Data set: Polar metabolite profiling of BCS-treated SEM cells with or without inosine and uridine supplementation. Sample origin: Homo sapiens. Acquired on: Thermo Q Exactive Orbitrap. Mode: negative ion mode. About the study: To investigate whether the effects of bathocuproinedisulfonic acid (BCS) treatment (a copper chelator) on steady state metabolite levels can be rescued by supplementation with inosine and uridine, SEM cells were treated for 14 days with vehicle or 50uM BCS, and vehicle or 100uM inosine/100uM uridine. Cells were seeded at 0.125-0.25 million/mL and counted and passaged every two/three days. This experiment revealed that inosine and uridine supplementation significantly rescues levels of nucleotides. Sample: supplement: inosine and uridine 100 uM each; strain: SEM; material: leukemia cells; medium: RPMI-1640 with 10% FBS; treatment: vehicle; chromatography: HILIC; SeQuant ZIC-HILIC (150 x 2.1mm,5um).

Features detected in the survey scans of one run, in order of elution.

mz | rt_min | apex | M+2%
322.003 | 6.31 | 2.7e5 | -
321.001 | 6.31 | 2.3e5 | -
199.026 | 6.31 | 2.1e5 | -
290.032 | 6.31 | 2.0e5 | -
139.005 | 6.31 | 1.5e5 | -
140.000 | 6.31 | 1.3e5 | -
470.087 | 6.31 | 1.3e5 | -
150.003 | 6.31 | 1.1e5 | -
427.940 | 6.31 | 1.0e5 | -
439.073 | 6.31 | 1.0e5 | -
406.030 | 6.31 | 9.6e4 | -
460.078 | 6.33 | 1.1e6 | -
188.026 | 6.33 | 4.5e5 | -
319.048 | 6.33 | 4.3e5 | -
133.016 | 6.33 | 3.7e5 | -
335.062 | 6.33 | 2.8e5 | -
495.062 | 6.33 | 2.7e5 | -
149.047 | 6.33 | 2.5e5 | -
493.064 | 6.33 | 2.5e5 | -
230.010 | 6.33 | 1.8e5 | -
784.154 | 6.33 | 1.7e5 | -
173.046 | 6.33 | 1.7e5 | -
379.068 | 6.33 | 1.7e5 | -
319.067 | 6.33 | 1.3e5 | -
422.075 | 6.33 | 1.0e5 | -
246.062 | 6.33 | 9.8e4 | -
265.056 | 6.35 | 1.4e6 | -
71.014 | 6.35 | 8.3e5 | -
274.000 | 6.35 | 7.1e5 | -
293.051 | 6.35 | 5.4e5 | -
162.042 | 6.35 | 5.2e5 | -
287.058 | 6.35 | 4.2e5 | -
405.028 | 6.35 | 1.9e5 | -
189.092 | 6.35 | 1.8e5 | -
431.094 | 6.35 | 1.8e5 | -
345.083 | 6.35 | 1.7e5 | -
115.041 | 6.35 | 1.3e5 | -
124.005 | 6.35 | 1.3e5 | -
278.060 | 6.35 | 1.3e5 | -
74.025 | 6.35 | 1.2e5 | -
291.072 | 6.35 | 7.4e4 | -
87.009 | 6.37 | 1.3e6 | -
141.021 | 6.37 | 1.0e6 | -
153.021 | 6.37 | 6.6e5 | -
113.026 | 6.37 | 6.5e5 | -
218.036 | 6.37 | 5.6e5 | -
183.031 | 6.37 | 4.7e5 | -
406.992 | 6.37 | 4.2e5 | -
593.117 | 6.37 | 3.7e5 | -
125.026 | 6.37 | 2.9e5 | -
719.037 | 6.37 | 2.3e5 | -
144.031 | 6.37 | 2.0e5 | -
186.088 | 6.37 | 1.9e5 | -
279.036 | 6.37 | 1.7e5 | -
182.996 | 6.37 | 1.6e5 | -
155.036 | 6.37 | 1.5e5 | -
475.070 | 6.37 | 1.4e5 | -
213.041 | 6.37 | 1.4e5 | -
402.060 | 6.37 | 1.3e5 | -
497.078 | 6.37 | 1.1e5 | -
88.004 | 6.39 | 1.4e6 | -
201.041 | 6.39 | 1.3e6 | -
375.074 | 6.39 | 8.3e5 | -
453.088 | 6.39 | 6.0e5 | -
469.083 | 6.39 | 5.6e5 | -
380.986 | 6.39 | 4.9e5 | -
515.088 | 6.39 | 3.7e5 | -
297.046 | 6.39 | 3.6e5 | -
151.062 | 6.39 | 3.4e5 | -
166.016 | 6.39 | 2.8e5 | -
260.054 | 6.39 | 2.7e5 | -
143.036 | 6.39 | 2.6e5 | -
374.078 | 6.39 | 2.5e5 | -
241.036 | 6.39 | 2.2e5 | -
458.902 | 6.39 | 1.6e5 | -
397.041 | 6.39 | 1.6e5 | -
488.097 | 6.39 | 1.3e5 | -
291.974 | 6.39 | 1.1e5 | -
475.089 | 6.41 | 3.5e5 | -
276.072 | 6.41 | 1.9e5 | -
152.037 | 6.41 | 1.5e5 | -
367.006 | 6.41 | 1.3e5 | -
459.059 | 6.41 | 1.3e5 | -
393.067 | 6.41 | 1.1e5 | -
405.047 | 6.43 | 1.1e6 | -
320.043 | 6.43 | 1.1e6 | -
126.021 | 6.43 | 2.9e5 | -
214.036 | 6.43 | 1.7e5 | -
87.045 | 6.43 | 1.3e5 | -
181.015 | 6.43 | 1.3e5 | -
243.051 | 6.45 | 1.1e6 | -
311.169 | 6.45 | 1.1e6 | -
217.036 | 6.45 | 4.3e5 | -
531.116 | 6.45 | 3.9e5 | -
297.153 | 6.45 | 3.2e5 | -
522.077 | 6.45 | 2.4e5 | -
235.046 | 6.45 | 2.0e5 | -
244.046 | 6.45 | 1.6e5 | -
126.906 | 6.45 | 1.2e5 | -
262.058 | 6.45 | 1.0e5 | -
